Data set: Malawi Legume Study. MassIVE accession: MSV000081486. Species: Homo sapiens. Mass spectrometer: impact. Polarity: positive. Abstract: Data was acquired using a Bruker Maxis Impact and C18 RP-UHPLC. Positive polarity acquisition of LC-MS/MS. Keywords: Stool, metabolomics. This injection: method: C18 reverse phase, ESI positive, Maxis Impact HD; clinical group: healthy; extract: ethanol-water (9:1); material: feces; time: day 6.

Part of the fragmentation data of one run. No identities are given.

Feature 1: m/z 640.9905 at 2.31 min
254.948 13
267.942 15
308.994 13
311.943 18
338.994 13
403.038 15
419.986 13
425.861 13
562.010 19
562.905 13
599.938 14
602.020 100
622.026 14
624.905 13

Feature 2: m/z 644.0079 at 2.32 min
142.020 3
309.957 3
328.166 3
343.191 2
373.971 3
447.258 3
582.009 3
583.015 3
602.024 18
603.020 5
640.999 35
641.234 3
641.505 8
644.008 100

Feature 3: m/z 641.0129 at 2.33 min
158.046 10
254.930 10
291.974 10
311.945 11
394.972 12
517.218 12
542.013 12
582.014 23
602.020 93
603.004 11
617.972 10
622.034 23
637.986 12
641.005 100

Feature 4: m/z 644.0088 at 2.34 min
175.040 1
271.828 2
420.792 1
449.665 2
518.001 2
520.007 2
602.025 5
640.931 1
641.001 33
641.247 2
641.488 4
642.010 4
642.499 2
644.011 100

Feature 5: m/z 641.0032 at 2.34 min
183.159 10
210.922 10
218.953 10
278.988 15
301.230 15
311.948 13
328.735 11
435.979 21
459.995 10
582.018 19
602.021 89
602.268 10
603.030 17
640.999 100

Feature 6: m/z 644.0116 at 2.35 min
329.966 4
331.987 2
332.936 3
370.908 2
395.796 2
524.492 3
553.963 2
564.277 2
602.025 11
603.044 5
641.000 36
641.269 3
641.511 9
644.010 100

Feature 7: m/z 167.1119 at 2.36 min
84.965 100
85.034 7
102.974 21
112.970 6
120.986 13
125.980 6
144.001 44
144.959 8
144.985 5
148.061 6
149.100 7
162.014 14

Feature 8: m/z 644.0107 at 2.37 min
348.978 2
440.761 2
457.187 2
465.505 3
488.130 3
521.991 3
582.027 2
601.978 2
602.019 13
631.010 3
641.005 23
641.498 7
642.006 5
644.013 100

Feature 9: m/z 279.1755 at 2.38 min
86.103 100
120.084 4
125.989 5
130.108 6
139.114 4
151.094 6
166.070 5
166.088 16
178.926 5
217.971 4
237.006 6
257.094 5
277.119 5
279.174 36

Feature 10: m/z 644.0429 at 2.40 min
272.170 12
316.946 14
361.197 12
378.467 13
466.378 14
502.163 14
518.004 20
582.009 27
602.024 72
602.987 17
603.029 17
622.022 14
640.996 100
641.503 43

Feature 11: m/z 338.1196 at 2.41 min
99.054 32
116.968 20
120.085 21
173.141 23
181.142 19
194.138 29
236.940 23
274.917 22
280.077 23
312.017 22
329.666 32
331.215 100
331.866 27
336.237 35

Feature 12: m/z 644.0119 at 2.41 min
118.839 4
216.957 3
230.080 2
289.948 3
331.955 3
437.996 3
518.023 4
582.018 3
599.876 5
602.014 19
603.021 6
641.005 27
641.495 5
644.011 100

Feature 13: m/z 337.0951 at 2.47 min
84.083 100
85.033 84
119.091 66
158.016 84
159.091 84
173.022 78
183.006 84
234.923 81
236.996 97
274.895 69
279.091 91
298.910 72
316.972 94
332.217 66

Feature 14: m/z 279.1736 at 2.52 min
86.103 8
120.087 100
121.085 6
132.106 11
138.102 7
165.089 15
182.114 7
183.914 7
187.037 7
206.107 6
233.170 13
236.932 7
261.121 11
272.964 9

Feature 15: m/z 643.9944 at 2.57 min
216.035 21
266.932 18
285.852 15
308.988 17
336.964 17
355.779 18
359.009 17
415.972 18
488.513 16
542.000 19
582.016 15
602.019 100
641.002 64
641.503 61

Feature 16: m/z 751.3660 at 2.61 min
91.045 9
126.059 19
138.059 50
168.070 40
181.106 11
186.081 14
204.090 56
366.099 10
366.139 100
367.149 12
545.291 29
546.300 11
670.343 18
751.359 9

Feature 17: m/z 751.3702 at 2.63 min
126.057 17
138.059 66
144.070 12
168.069 66
171.115 18
199.182 13
204.090 59
294.178 14
329.193 11
366.138 100
367.143 22
545.300 22
622.038 12
670.342 12

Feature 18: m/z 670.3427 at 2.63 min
126.061 14
138.060 21
186.083 18
187.146 12
199.108 10
204.090 74
247.927 11
366.149 8
436.133 10
512.220 8
557.252 8
622.032 100
623.045 10
641.013 24

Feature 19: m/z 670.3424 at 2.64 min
126.062 17
138.057 12
168.068 27
186.078 16
204.093 100
205.091 14
216.101 17
361.017 11
366.136 10
413.975 10
558.012 11
622.029 98
623.038 12
641.000 25

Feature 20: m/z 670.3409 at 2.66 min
186.085 15
204.085 21
262.213 10
369.972 11
393.967 13
518.778 10
521.999 16
540.007 12
545.552 16
599.051 9
622.038 100
622.960 11
623.028 20
642.003 9

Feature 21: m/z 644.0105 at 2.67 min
263.951 3
292.991 2
380.843 2
502.311 2
538.151 2
540.001 2
582.026 3
600.960 3
601.967 3
602.023 8
603.029 3
641.002 22
641.507 6
644.010 100

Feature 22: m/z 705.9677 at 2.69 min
339.897 4
419.104 4
449.091 4
541.570 4
602.007 4
622.022 10
634.050 5
641.014 5
644.014 100
645.009 28
646.012 5
657.273 4
695.374 5
705.976 24

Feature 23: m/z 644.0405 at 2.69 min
209.817 17
307.999 18
343.240 16
373.955 15
494.936 16
505.146 16
547.520 18
560.557 16
582.011 21
602.016 100
633.411 16
641.004 88
641.501 49
642.005 40

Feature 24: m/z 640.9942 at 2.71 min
268.922 14
380.909 20
391.978 16
393.970 17
460.285 14
463.245 16
499.994 15
511.664 14
518.013 21
602.025 100
602.118 15
603.028 18
622.034 21
637.985 15

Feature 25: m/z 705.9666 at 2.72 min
151.015 7
230.084 7
443.663 8
491.947 8
556.889 9
592.162 7
622.014 22
633.613 8
643.954 12
644.011 100
645.004 17
647.746 7
664.247 7
679.049 9

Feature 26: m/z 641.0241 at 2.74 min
125.993 22
254.930 20
293.327 25
316.946 21
331.017 28
454.886 23
455.998 19
513.831 21
557.428 21
558.956 20
591.013 26
601.911 31
602.024 100
603.020 29

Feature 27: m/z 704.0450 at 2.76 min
237.074 8
270.060 10
441.082 9
468.159 9
586.567 9
594.346 8
602.020 24
613.191 9
622.024 16
622.813 9
633.028 14
644.010 100
645.011 8
702.342 11

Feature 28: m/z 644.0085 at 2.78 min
312.936 6
372.989 4
373.953 4
393.970 7
482.729 4
538.010 4
582.026 6
602.021 21
603.017 6
637.968 4
640.996 24
641.510 12
641.999 5
644.012 100

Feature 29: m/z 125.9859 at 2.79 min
84.966 100
102.968 3
103.022 5
120.987 18

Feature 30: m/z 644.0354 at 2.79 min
102.060 13
270.931 14
329.012 17
522.008 15
540.001 16
541.995 21
582.013 22
602.020 52
603.031 26
622.031 19
630.999 15
637.995 15
641.003 100
641.516 40

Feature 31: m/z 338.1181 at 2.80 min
86.090 45
111.065 50
118.077 37
144.062 52
166.091 100
172.955 69
174.033 48
191.946 66
212.011 55
243.016 37
247.967 41
249.065 64
286.109 41
331.234 55

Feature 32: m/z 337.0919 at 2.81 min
86.102 72
107.074 37
143.121 55
149.101 34
179.956 42
196.954 49
221.105 37
247.927 48
277.144 42
296.888 34
298.246 57
314.213 64
325.023 49
331.222 100

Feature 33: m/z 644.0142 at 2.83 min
189.077 3
267.060 3
393.962 4
435.985 4
518.003 6
578.087 3
579.961 6
602.025 25
603.023 4
617.962 3
640.848 3
640.997 11
641.505 13
644.011 100

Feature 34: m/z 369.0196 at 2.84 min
99.994 47
155.979 36
247.935 87
254.928 100
261.133 35
271.930 81
288.988 37
313.966 35
327.002 36
334.982 36
339.001 42
349.000 63
353.122 39
360.009 47

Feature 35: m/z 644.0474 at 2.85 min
247.094 9
455.857 11
455.993 13
493.799 10
518.015 14
519.986 9
555.788 9
557.670 9
602.021 80
622.043 10
640.679 9
641.002 100
641.512 55
642.012 12

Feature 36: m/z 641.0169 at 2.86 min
75.052 24
167.022 22
248.951 20
269.952 28
328.048 23
352.004 32
383.298 27
412.985 20
455.975 20
460.689 22
464.887 20
534.258 22
602.026 100
603.013 22

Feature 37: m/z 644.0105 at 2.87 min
200.988 3
285.996 3
439.403 4
502.002 3
548.962 5
556.685 3
562.003 3
602.019 20
640.950 3
641.000 28
641.554 4
642.017 7
642.498 4
644.012 100

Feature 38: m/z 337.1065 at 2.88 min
107.055 5
117.988 5
120.082 5
133.059 8
193.052 5
232.926 5
270.096 6
280.988 14
294.933 6
296.902 5
310.951 7
313.069 6
331.188 8
337.107 100

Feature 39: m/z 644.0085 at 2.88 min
194.982 2
212.984 2
361.082 2
518.013 4
519.988 2
527.245 2
559.984 2
562.008 3
582.013 3
602.024 15
641.004 20
641.508 5
642.019 4
644.009 100

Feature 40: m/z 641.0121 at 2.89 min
86.065 10
243.940 11
415.976 14
431.450 10
477.993 13
518.005 13
521.988 10
548.333 12
581.027 11
581.725 10
602.023 34
603.030 12
622.028 27
641.012 100

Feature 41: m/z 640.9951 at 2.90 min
373.966 13
477.987 15
480.834 13
481.407 13
512.532 14
521.997 21
532.932 15
542.008 13
562.026 13
582.011 16
589.722 13
601.962 18
602.020 100
641.002 100

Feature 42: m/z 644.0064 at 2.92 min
246.925 4
250.035 4
308.042 3
320.082 3
328.272 3
332.938 4
455.994 4
501.993 5
583.741 4
595.243 4
602.022 31
639.980 10
640.999 46
644.008 100

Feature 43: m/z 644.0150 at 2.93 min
317.149 4
371.963 3
395.979 4
497.998 3
542.009 3
582.020 8
602.006 10
603.017 6
618.007 4
637.972 4
641.004 48
641.506 12
642.000 5
644.011 100

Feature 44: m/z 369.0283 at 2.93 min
246.919 28
247.936 59
264.991 28
271.129 26
287.898 33
287.954 29
303.926 29
307.900 27
318.658 27
320.991 31
331.035 41
349.009 100
353.961 56
358.221 34

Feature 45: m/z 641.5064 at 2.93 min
164.967 9
288.934 10
309.951 12
451.990 11
517.998 23
527.073 12
541.984 10
562.013 10
582.014 16
602.028 100
603.025 16
621.968 10
637.982 10
641.503 27

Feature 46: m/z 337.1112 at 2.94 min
99.994 63
167.029 55
188.780 41
207.033 51
223.116 49
228.910 57
268.154 45
276.907 37
313.208 33
318.168 37
330.892 33
331.207 100
335.106 43

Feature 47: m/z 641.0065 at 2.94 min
354.955 8
440.032 9
455.992 7
457.977 8
519.997 8
522.000 9
542.002 8
562.022 8
564.520 7
582.038 10
602.022 49
603.024 19
609.327 9
641.008 100

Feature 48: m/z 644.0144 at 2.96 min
327.958 2
455.990 3
518.000 3
580.296 2
582.008 2
583.025 2
602.022 14
617.970 2
622.024 3
640.958 6
641.009 21
641.507 12
642.002 3
644.012 100

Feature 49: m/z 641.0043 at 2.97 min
139.063 8
320.983 9
406.033 11
518.008 9
540.014 10
541.996 11
552.996 10
562.013 9
582.006 11
597.967 8
602.018 24
604.037 9
622.025 10
641.007 100

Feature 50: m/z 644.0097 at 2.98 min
147.118 3
204.981 4
224.014 4
243.930 4
254.929 4
256.086 4
377.783 4
495.077 4
563.001 4
583.460 4
602.024 20
640.993 22
641.512 5
644.011 100

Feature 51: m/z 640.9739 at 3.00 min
245.001 24
256.126 19
267.944 20
338.719 21
371.965 27
393.968 24
412.804 18
416.967 28
499.981 19
547.856 19
582.010 22
597.958 19
602.022 100
602.195 18

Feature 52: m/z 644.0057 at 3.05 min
168.009 3
260.983 4
373.015 3
498.752 3
587.857 3
599.208 4
602.013 10
603.034 8
622.013 3
623.046 3
641.002 38
641.494 10
641.991 4
644.011 100

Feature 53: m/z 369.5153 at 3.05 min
211.044 60
215.172 73
228.912 67
245.939 62
285.985 57
297.926 59
297.985 60
300.133 70
339.004 65
346.845 86
349.009 60
353.973 84
358.028 54
360.013 100

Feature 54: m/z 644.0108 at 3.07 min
246.924 2
247.935 3
478.335 2
524.965 3
541.833 3
542.005 3
602.028 11
603.035 3
609.603 2
639.945 2
641.006 41
641.508 8
641.990 4
644.011 100

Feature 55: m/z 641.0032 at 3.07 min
131.088 13
175.086 14
203.987 17
268.131 13
407.069 15
419.912 16
502.844 15
523.916 17
538.008 18
562.013 19
582.023 19
602.026 100
603.025 17
641.000 96

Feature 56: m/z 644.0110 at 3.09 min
216.047 2
331.960 2
332.969 3
403.136 2
414.953 2
467.350 2
540.846 3
562.006 3
582.019 3
602.016 13
614.882 2
641.007 24
641.501 15
644.014 100

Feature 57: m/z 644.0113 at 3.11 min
183.962 2
283.002 2
308.962 2
451.190 2
471.162 2
502.510 2
566.865 2
582.022 3
602.025 7
603.059 2
622.036 3
641.001 13
641.505 7
644.011 100

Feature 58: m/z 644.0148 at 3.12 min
209.048 1
216.961 2
389.028 2
469.179 1
582.009 1
588.231 2
602.023 8
603.023 2
622.031 2
631.021 2
641.004 15
641.508 8
642.015 3
644.007 100

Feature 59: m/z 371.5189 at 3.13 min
201.976 49
205.021 54
223.055 49
243.939 55
285.954 65
291.944 50
319.001 49
331.954 51
338.997 91
349.006 91
350.000 62
351.850 50
358.008 100
360.007 51

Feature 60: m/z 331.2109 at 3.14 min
84.962 8
105.046 8
111.122 6
112.932 8
149.066 11
150.061 6
205.109 8
296.074 6
306.034 6
306.944 8
311.029 6
311.221 8
329.195 11
331.214 100

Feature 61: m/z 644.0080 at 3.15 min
191.966 2
235.055 2
540.527 2
543.892 2
578.872 2
602.019 10
603.023 3
609.363 2
640.881 2
640.999 15
641.192 2
641.510 12
641.995 3
644.010 100

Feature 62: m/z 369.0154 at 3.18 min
138.992 39
200.958 44
247.933 100
250.946 41
297.699 36
321.003 43
326.935 53
328.252 35
339.001 54
347.997 40
349.001 47
350.017 37
358.013 80
360.011 79

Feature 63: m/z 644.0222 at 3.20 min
181.964 14
206.933 14
269.987 15
327.996 18
351.974 14
373.961 18
540.001 19
563.024 16
602.021 92
637.958 16
640.809 20
641.004 100
641.500 39
642.005 41

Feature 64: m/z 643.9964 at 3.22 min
178.102 22
212.912 23
224.971 24
232.932 27
318.999 26
474.460 22
517.952 27
539.999 25
562.015 37
582.030 32
602.024 83
622.028 31
641.008 100
641.515 34

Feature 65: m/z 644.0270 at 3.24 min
248.944 21
360.136 29
373.963 27
473.963 20
534.974 22
542.522 19
574.392 24
582.027 29
598.007 20
602.026 100
617.977 26
638.100 27
641.004 99
641.514 76

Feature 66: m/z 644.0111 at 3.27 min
258.721 2
517.993 2
573.250 2
582.021 3
587.022 2
602.022 13
603.021 3
640.941 2
641.003 20
641.503 4
641.548 4
641.996 3
642.487 3
644.009 100

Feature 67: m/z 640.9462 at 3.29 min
170.911 23
342.173 24
469.516 49
471.124 29
479.561 25
522.026 31
539.841 25
541.220 27
543.031 30
570.418 31
575.791 26
589.355 31
602.023 100
622.034 44

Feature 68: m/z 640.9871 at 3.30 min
120.984 42
125.993 31
156.845 37
214.095 32
238.094 30
264.945 41
285.016 31
370.949 30
538.010 31
540.007 48
561.988 40
564.821 30
582.015 89
602.024 100

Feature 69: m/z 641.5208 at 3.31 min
147.061 25
246.924 35
297.931 31
298.709 31
357.280 25
398.001 29
406.431 32
417.342 30
522.006 30
575.929 31
582.013 53
602.030 100
602.986 26
639.380 29

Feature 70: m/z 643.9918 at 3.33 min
229.168 11
265.821 11
270.018 9
332.936 10
361.093 10
372.095 13
440.966 17
466.401 11
533.059 11
602.020 41
618.972 11
637.974 16
641.002 100
641.500 35

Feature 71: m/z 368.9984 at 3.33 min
157.007 30
210.926 40
212.920 45
247.934 100
254.923 31
267.940 29
269.936 30
277.986 32
286.710 29
313.943 32
339.003 53
339.227 59
355.954 31
360.004 42

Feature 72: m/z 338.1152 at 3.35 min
115.077 72
118.002 78
124.995 78
150.902 97
157.102 72
202.047 59
223.957 88
228.925 69
267.936 84
271.902 100
308.213 78
319.300 88
332.220 91
334.855 88

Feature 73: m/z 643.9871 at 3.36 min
231.084 8
282.127 11
373.974 9
468.836 9
520.380 8
534.252 8
568.939 8
582.013 12
596.023 9
602.018 23
622.029 20
641.004 100
641.500 15
642.014 25

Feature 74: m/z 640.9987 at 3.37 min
193.201 8
284.933 9
356.023 7
363.117 7
499.537 10
518.021 12
519.008 7
561.996 10
566.148 9
582.031 8
593.906 7
602.014 32
631.492 7
641.005 100

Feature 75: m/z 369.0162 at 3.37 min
227.023 51
228.914 62
243.942 43
247.934 100
258.820 51
326.733 63
338.999 53
339.724 43
349.003 96
349.433 44
351.002 65
358.009 53
359.014 59
360.001 43

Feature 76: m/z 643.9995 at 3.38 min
233.974 6
316.133 6
378.892 6
411.914 5
498.004 6
521.985 7
540.012 6
546.984 5
552.600 5
602.023 37
603.019 6
623.023 7
641.005 100
641.503 24

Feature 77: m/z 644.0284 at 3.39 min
183.995 9
248.946 9
265.960 8
274.931 8
296.989 8
350.953 8
469.209 9
582.020 15
602.023 41
611.139 10
641.008 100
641.222 8
641.510 15
642.010 7

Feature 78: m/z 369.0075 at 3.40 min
229.019 46
229.925 100
245.941 63
247.930 99
254.921 54
264.885 41
271.907 40
279.762 53
306.989 41
313.942 40
325.138 42
328.720 40
348.008 50
349.005 85

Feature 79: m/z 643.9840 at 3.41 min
201.097 11
260.872 15
348.923 11
455.980 19
542.001 17
562.022 11
582.018 12
602.021 40
603.100 11
622.020 11
641.010 100
641.193 13
641.499 56
641.737 12

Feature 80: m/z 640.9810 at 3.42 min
295.015 29
318.902 25
393.967 28
449.367 28
522.681 24
528.598 23
551.005 22
573.584 27
588.295 24
601.939 31
602.008 100
603.024 34
622.019 24
631.494 24

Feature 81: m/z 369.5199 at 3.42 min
101.855 68
120.093 35
120.984 36
210.920 46
229.928 32
243.941 74
247.934 100
254.928 36
313.947 38
333.950 35
338.000 36
339.017 35
348.828 35
349.008 43

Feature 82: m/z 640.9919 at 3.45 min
178.105 16
251.098 19
284.208 18
288.989 30
307.995 21
350.951 19
408.828 19
416.976 18
594.342 25
598.395 19
601.969 27
602.028 100
604.030 23
605.350 18

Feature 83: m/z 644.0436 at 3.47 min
219.108 22
261.125 18
312.941 22
371.973 22
373.973 49
382.888 19
410.154 22
410.271 18
433.492 17
511.911 18
572.328 19
582.008 22
602.023 57
641.014 100

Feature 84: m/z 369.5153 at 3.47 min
138.989 36
194.196 36
229.924 37
243.940 49
247.929 100
250.244 41
298.206 44
339.009 76
348.002 50
348.662 60
349.007 62
350.013 53
353.198 39
359.015 60

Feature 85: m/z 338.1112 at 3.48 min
131.007 19
182.992 24
195.190 18
262.973 23
264.980 28
294.960 19
303.976 19
310.905 20
317.066 33
328.992 26
329.090 19
331.207 34
332.226 29
338.111 100

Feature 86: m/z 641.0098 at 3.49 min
246.924 31
267.950 12
303.940 13
387.999 18
453.982 16
547.395 14
562.010 12
577.030 15
582.019 15
602.018 65
603.026 17
615.720 12
631.011 20
641.001 100

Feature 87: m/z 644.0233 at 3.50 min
231.151 19
302.782 12
368.088 12
459.965 13
476.440 13
504.135 16
513.099 15
559.533 12
589.436 14
600.852 13
602.023 67
641.009 100
641.503 24
642.007 13

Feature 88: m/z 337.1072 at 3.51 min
175.044 7
185.016 5
193.103 7
215.061 5
222.106 9
240.887 4
244.975 4
276.877 4
314.028 4
319.201 6
331.228 14
335.158 6
335.187 4
337.107 100

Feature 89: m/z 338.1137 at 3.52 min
105.041 52
129.110 51
130.070 45
172.001 73
239.945 36
246.101 39
259.115 42
266.972 46
275.866 30
308.988 45
314.925 49
317.124 52
331.237 51
338.111 100

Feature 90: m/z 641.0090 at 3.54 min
150.074 16
212.145 17
226.981 17
249.157 16
368.951 17
402.424 16
424.838 19
459.996 15
495.696 15
565.929 19
602.022 100
602.122 24
637.973 20
641.006 83

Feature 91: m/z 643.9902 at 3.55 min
232.989 21
271.930 18
276.114 18
365.050 21
369.139 27
398.944 21
455.988 26
465.076 20
500.444 21
566.861 21
599.033 19
602.030 100
603.026 22
641.002 97
